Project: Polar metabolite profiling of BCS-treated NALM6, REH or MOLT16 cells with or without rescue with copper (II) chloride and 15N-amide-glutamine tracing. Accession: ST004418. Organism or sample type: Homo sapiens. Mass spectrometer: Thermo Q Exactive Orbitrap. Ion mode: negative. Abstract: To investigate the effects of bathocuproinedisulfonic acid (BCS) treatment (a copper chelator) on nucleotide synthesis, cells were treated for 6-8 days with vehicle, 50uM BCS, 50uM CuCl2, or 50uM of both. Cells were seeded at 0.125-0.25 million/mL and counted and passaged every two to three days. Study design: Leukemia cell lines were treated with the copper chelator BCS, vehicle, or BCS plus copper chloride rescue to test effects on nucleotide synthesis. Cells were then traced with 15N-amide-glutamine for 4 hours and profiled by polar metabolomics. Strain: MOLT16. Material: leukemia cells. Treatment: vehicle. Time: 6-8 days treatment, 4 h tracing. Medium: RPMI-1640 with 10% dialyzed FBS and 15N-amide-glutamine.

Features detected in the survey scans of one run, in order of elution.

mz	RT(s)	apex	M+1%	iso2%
81.046	597	2.0e5	-	-
248.091	597	2.0e5	-	-
341.045	597	1.9e5	-	-
172.063	597	1.7e5	-	-
163.075	597	1.6e5	-	-
134.049	597	1.6e5	-	-
309.047	597	1.5e5	-	-
336.047	597	1.4e5	-	-
193.063	598	4.4e5	-	-
144.032	598	4.3e5	-	-
154.053	598	2.7e5	-	-
717.065	598	2.1e5	-	-
142.052	598	2.0e5	-	-
136.035	598	1.7e5	-	-
483.112	598	1.4e5	-	-
319.031	600	9.2e5	-	-
364.070	600	5.6e5	18	-
72.993	600	5.3e5	-	-
151.053	600	4.0e5	-	-
191.012	600	2.8e5	-	-
124.042	600	2.7e5	-	-
172.011	600	1.7e5	-	-
413.067	601	6.9e5	-	-
213.003	601	5.0e5	-	-
336.106	601	4.1e5	-	-
76.012	601	3.6e5	-	-
199.026	601	3.6e5	-	-
136.042	601	2.8e5	-	-
232.047	601	2.4e5	-	-
155.037	601	1.9e5	-	-
119.000	601	1.8e5	-	-
232.083	601	1.6e5	-	-
275.042	603	1.4e6	11	-
249.062	603	3.5e5	-	-
263.041	603	3.5e5	-	-
248.078	603	3.5e5	-	-
487.101	603	3.2e5	-	-
229.036	603	3.0e5	-	-
221.031	603	2.1e5	-	-
259.023	603	1.9e5	-	-
175.039	603	1.7e5	-	-
428.028	603	1.7e5	-	-
414.070	603	1.7e5	-	-
189.053	604	1.1e6	-	-
274.057	604	8.0e5	14	-
289.021	604	4.7e5	-	-
191.009	604	3.8e5	-	-
267.073	604	3.1e5	-	-
166.062	604	2.4e5	-	-
447.090	604	2.3e5	-	-
134.049	604	1.5e5	-	-
166.056	606	2.0e5	-	-
122.026	606	1.9e5	-	-
410.103	606	1.8e5	-	-
458.041	606	1.8e5	-	-
428.017	606	1.7e5	-	-
381.084	607	2.1e5	-	-
117.021	607	2.1e6	-	-
382.081	607	9.4e5	-	-
457.057	607	4.3e5	22	-
96.978	607	3.5e5	-	-
186.040	607	2.9e5	-	-
172.959	607	2.0e5	-	-
219.052	607	2.0e5	-	-
271.105	607	1.5e5	-	-
137.037	607	1.4e5	-	-
426.023	608	1.9e6	-	-
83.014	609	2.0e6	-	-
218.032	609	1.2e6	-	-
165.061	609	1.1e6	-	-
318.095	609	4.9e5	20	-
321.066	609	4.1e5	-	-
147.025	609	3.5e5	-	-
143.109	609	2.5e5	-	-
219.176	609	2.4e5	-	-
155.001	610	5.0e5	-	-
129.059	610	2.0e5	-	-
529.085	610	2.0e5	-	-
609.078	610	1.7e5	-	-
153.032	610	1.6e5	-	-
227.203	610	1.6e5	-	-
191.011	611	8.4e5	-	-
147.036	611	3.9e5	-	-
481.040	611	2.4e5	33	-
118.024	611	1.7e5	-	-
137.026	611	1.6e5	-	-
71.014	613	2.3e6	-	-
339.058	613	6.6e5	-	-
186.954	613	6.5e5	-	-
129.016	613	4.7e5	-	-
129.032	613	2.6e5	-	-
160.042	613	2.4e5	-	-
655.060	613	1.9e5	-	-
555.064	613	1.7e5	-	-
528.133	613	1.7e5	-	-
457.025	613	1.6e5	-	-
116.037	613	1.5e5	-	-
465.089	614	2.6e5	-	-
319.049	614	1.6e5	23	-
278.948	614	2.2e6	26	9
302.534	614	1.2e6	46	-
365.054	614	4.9e5	-	-
613.141	614	3.2e5	54	-
412.052	614	2.7e5	-	-
216.021	614	2.5e5	-	-
167.046	614	2.2e5	-	-
381.543	614	2.2e5	-	-
277.928	614	2.0e5	-	-
379.051	614	1.8e5	-	-
349.042	614	1.6e5	-	-
243.026	616	2.3e5	-	-
381.049	616	2.3e6	8	-
260.994	616	1.8e6	-	-
364.992	616	1.7e6	24	-
605.004	616	1.7e6	-	-
363.038	616	1.7e6	-	-
122.993	616	1.5e6	-	-
335.044	616	1.5e6	-	-
110.993	616	1.3e6	-	-
155.001	616	1.3e6	-	-
191.030	616	1.1e6	-	-
147.037	616	8.0e5	-	-
100.012	616	7.1e5	-	-
361.040	616	5.9e5	-	-
275.014	616	4.8e5	-	-
362.042	616	4.7e5	-	-
362.994	616	4.3e5	-	-
337.042	616	4.1e5	-	-
140.984	616	4.0e5	-	-
353.054	616	3.8e5	-	-
199.992	616	3.6e5	-	-
173.028	616	3.1e5	-	-
251.018	616	3.0e5	-	-
168.985	616	2.9e5	-	-
511.076	616	2.8e5	-	-
108.005	616	2.8e5	-	-
157.016	616	2.3e5	-	-
383.067	616	2.0e5	-	-
317.064	616	1.8e5	-	-
600.024	616	1.5e5	-	-
139.025	616	1.5e5	-	-
635.042	617	3.6e5	-	-
423.040	617	1.7e6	-	-
425.004	617	1.7e6	18	-
441.051	617	1.7e6	-	-
443.014	617	1.6e6	-	-
131.000	617	1.6e6	-	-
88.012	617	1.5e6	-	-
152.982	617	1.2e6	-	-
421.074	617	1.1e6	21	-
217.017	617	1.0e6	-	-
520.992	617	6.4e5	-	-
128.001	617	6.1e5	-	-
217.036	617	5.4e5	-	-
232.947	617	5.0e5	-	-
601.072	617	4.9e5	37	-
361.018	617	4.8e5	-	-
347.043	617	4.3e5	7	-
461.025	617	3.9e5	-	-
539.002	617	3.9e5	12	-
113.007	617	3.0e5	-	-
299.039	617	2.5e5	-	-
619.082	617	2.2e5	-	-
234.063	617	2.0e5	-	-
584.124	617	1.9e5	-	-
289.002	617	1.7e5	-	-
637.049	617	1.5e5	-	-
512.090	618	9.6e5	22	-
281.028	618	5.0e5	18	-
342.077	618	1.8e5	-	-
73.030	619	6.2e5	-	-
502.982	619	6.1e5	19	-
617.031	619	6.0e5	24	20
487.022	619	3.2e5	14	-
583.061	619	2.2e5	-	-
439.014	619	1.9e5	-	-
636.045	619	1.6e5	-	-
367.071	619	1.6e5	-	-
653.053	619	1.5e5	-	-
409.263	619	1.5e5	-	-
405.029	620	7.8e5	-	-
341.073	620	1.3e6	-	-
530.101	620	9.0e5	22	-
208.047	620	6.9e5	-	-
393.038	620	6.6e5	8	-
599.021	620	4.9e5	-	-
89.013	620	3.8e5	-	-
444.017	620	3.6e5	-	-
442.055	620	2.8e5	-	-
375.069	620	2.8e5	-	-
113.026	620	2.5e5	-	-
303.084	620	2.5e5	-	-
449.106	620	2.3e5	-	-
72.017	620	2.1e5	-	-
317.050	620	2.0e5	-	-
423.079	620	1.7e5	-	-
301.018	620	1.7e5	-	-
419.040	620	1.6e5	-	-
399.090	620	1.5e5	-	-
673.071	620	1.5e5	-	-
263.018	620	1.5e5	-	-
171.140	620	1.5e5	-	-
366.068	622	1.4e6	15	6
147.038	622	8.2e5	-	-
129.026	622	6.7e5	-	-
343.029	622	6.4e5	-	-
190.950	622	6.4e5	-	-
146.984	622	5.9e5	-	-
128.982	622	4.6e5	-	-
191.034	622	4.2e5	-	-
209.042	622	3.5e5	-	-
505.033	622	3.4e5	-	-
327.048	622	2.9e5	-	-
558.096	622	2.7e5	48	-
86.001	622	2.6e5	-	-
86.987	622	2.3e5	-	-
557.112	622	2.2e5	-	-
208.951	622	2.1e5	-	-
401.085	622	1.9e5	-	-
343.017	622	1.8e5	-	-
520.078	622	1.8e5	-	-
152.037	622	1.7e5	-	-
398.058	622	1.7e5	-	-
397.043	622	1.7e5	-	-
576.107	622	1.4e5	-	-
227.203	622	1.4e5	-	-
427.959	623	8.6e5	-	-
112.990	623	6.1e5	-	-
147.079	623	4.2e5	-	-
151.053	623	3.8e5	-	-
129.061	623	3.5e5	-	-
193.063	623	3.1e5	-	-
135.058	623	2.5e5	-	-
162.042	623	2.3e5	-	-
519.075	623	2.2e5	-	-
179.048	623	2.0e5	-	-
382.986	623	1.6e5	-	-
575.123	623	1.6e5	-	-
176.058	623	1.6e5	-	-
115.078	623	1.6e5	-	-
289.068	625	3.0e5	-	-
294.994	625	2.5e5	-	-
521.994	625	2.4e5	-	-
318.047	625	2.3e5	-	-
169.016	625	2.2e5	-	-
216.052	625	2.1e5	-	-
615.016	625	2.0e5	53	-
255.063	625	1.9e5	-	-
322.068	625	1.6e5	-	-
295.031	625	1.5e5	-	-
258.985	625	1.5e5	-	-
421.025	626	7.9e5	-	-
518.976	626	3.2e5	-	-
439.036	626	2.8e5	-	-
633.026	626	2.1e5	-	-
424.055	626	1.6e5	-	-
359.011	626	1.6e5	-	-
417.053	627	2.1e6	13	-
440.999	627	8.9e5	24	-
183.972	627	7.3e5	-	-
140.037	627	4.9e5	-	-
189.022	627	4.9e5	-	-
119.000	627	4.1e5	-	-
368.009	627	3.2e5	26	-
163.033	627	2.5e5	-	-
504.010	627	2.2e5	-	-
528.086	627	2.1e5	-	-
258.063	627	1.7e5	-	-
503.017	627	1.6e5	-	-
315.035	627	1.4e5	-	-
184.026	629	1.1e6	-	-
140.013	629	7.6e5	-	-
233.012	629	5.1e5	-	-
428.950	629	4.1e5	-	-
166.016	629	4.0e5	-	-
382.966	629	2.9e5	-	-
422.990	629	2.7e5	-	-
118.053	629	2.1e5	-	-
455.086	629	1.9e5	-	-
382.064	629	1.9e5	-	-
187.026	629	1.7e5	-	-
454.091	629	1.4e5	-	-
325.078	630	1.7e5	-	-
228.997	630	1.5e6	8	-
227.962	630	9.9e5	-	-
574.091	630	4.1e5	23	-
138.988	630	2.2e5	-	-
232.015	630	1.5e5	-	-
144.032	630	1.5e5	-	-
456.994	632	3.2e5	12	21
437.019	632	2.1e6	17	5
520.005	632	2.5e5	-	-
602.989	632	1.9e5	-	-
147.079	632	1.8e5	-	-
168.014	632	1.6e5	-	-
261.110	632	1.6e5	-	-
185.008	632	1.5e5	-	-
75.026	632	1.5e5	-	-
129.060	632	1.5e5	-	-
262.057	632	1.5e5	-	-
170.047	633	4.5e5	-	-
438.983	633	3.4e5	-	-
452.994	633	2.3e5	-	-
558.122	633	1.5e5	-	-
450.054	633	1.5e5	-	-
165.068	633	1.5e5	-	-
459.001	634	4.7e5	25	-
596.073	634	1.7e5	-	-
127.005	635	1.3e6	-	-
453.994	635	1.1e6	16	-
242.032	635	1.5e5	-	-
474.976	635	1.4e5	-	-
294.084	636	1.2e6	-	-
116.037	636	2.5e5	-	-
185.988	636	2.2e5	-	-
122.026	636	1.9e5	-	-
187.026	636	1.5e5	-	-
201.005	638	1.4e6	8	-
103.004	638	5.9e5	-	-
200.975	638	4.5e5	-	-
310.989	638	3.0e5	-	-
232.047	638	2.4e5	-	-
407.084	638	2.1e5	-	-
163.034	638	2.0e5	-	-
259.023	638	1.6e5	-	-
174.042	638	1.5e5	-	-
333.060	639	1.9e5	-	-
88.988	639	9.8e5	-	-
154.982	639	8.3e5	-	-
323.063	639	7.1e5	14	-
172.027	639	4.0e5	-	-
86.025	639	2.9e5	-	-
303.056	639	2.6e5	-	-
166.056	639	2.2e5	-	-
266.999	639	1.5e5	-	-
351.094	641	2.6e5	-	-
190.073	641	2.5e5	-	-
295.087	641	1.7e5	-	-
367.053	642	2.1e6	15	3
385.064	642	1.2e6	-	-
381.049	642	9.2e5	-	-
375.039	642	4.8e5	-	-
428.058	642	4.4e5	-	-
363.039	642	4.0e5	-	-
382.064	642	3.5e5	-	-
380.052	642	2.4e5	-	-
302.052	642	2.2e6	-	-
335.976	642	3.0e5	-	-
126.021	642	2.6e5	-	-
115.042	642	1.6e5	-	-
369.032	645	5.1e5	12	-
112.990	645	4.3e5	-	-
387.043	645	2.5e5	-	-
292.068	645	2.4e5	-	-
125.026	645	1.8e5	-	-
378.021	646	3.7e5	-	-
394.032	647	8.9e5	-	-
376.021	647	7.5e5	-	-
579.964	647	4.1e5	-	-
407.009	647	2.8e5	-	-
453.090	647	2.4e5	-	-
320.080	647	1.7e5	-	-
349.023	648	9.5e5	13	-
362.006	648	8.4e5	-	-
355.016	648	1.6e5	-	-
361.023	648	1.2e6	11	-
161.047	648	6.2e5	-	-
333.028	648	3.6e5	15	20
318.016	648	2.6e5	-	-
360.027	648	2.5e5	-	-
365.054	648	2.5e5	-	-
141.021	648	2.0e5	-	-
280.978	648	1.8e5	-	-
139.053	648	1.7e5	-	-
171.141	648	1.6e5	-	-
203.002	648	1.5e5	-	-
428.990	648	1.4e5	-	-
243.063	650	1.3e6	11	-
319.012	650	9.1e5	13	-
445.054	650	6.5e5	-	-
348.027	650	2.9e5	-	-
385.027	650	2.6e5	-	-
143.109	650	2.2e5	-	-
321.028	650	1.8e5	-	-
114.021	650	1.7e5	-	-
523.071	650	1.6e5	23	-
264.073	650	1.5e5	-	-
392.029	650	1.5e5	-	-
379.966	651	3.1e5	18	-
359.007	651	3.0e5	8	-
367.040	651	1.8e5	-	-
578.961	651	1.5e6	-	-
242.055	651	4.4e5	-	-
198.987	651	3.5e5	-	-
580.956	651	2.2e5	-	-
290.100	651	2.0e5	-	-
283.058	651	2.0e5	-	-
121.042	651	1.9e5	-	-
193.036	651	1.8e5	-	-
172.959	651	1.6e5	-	-
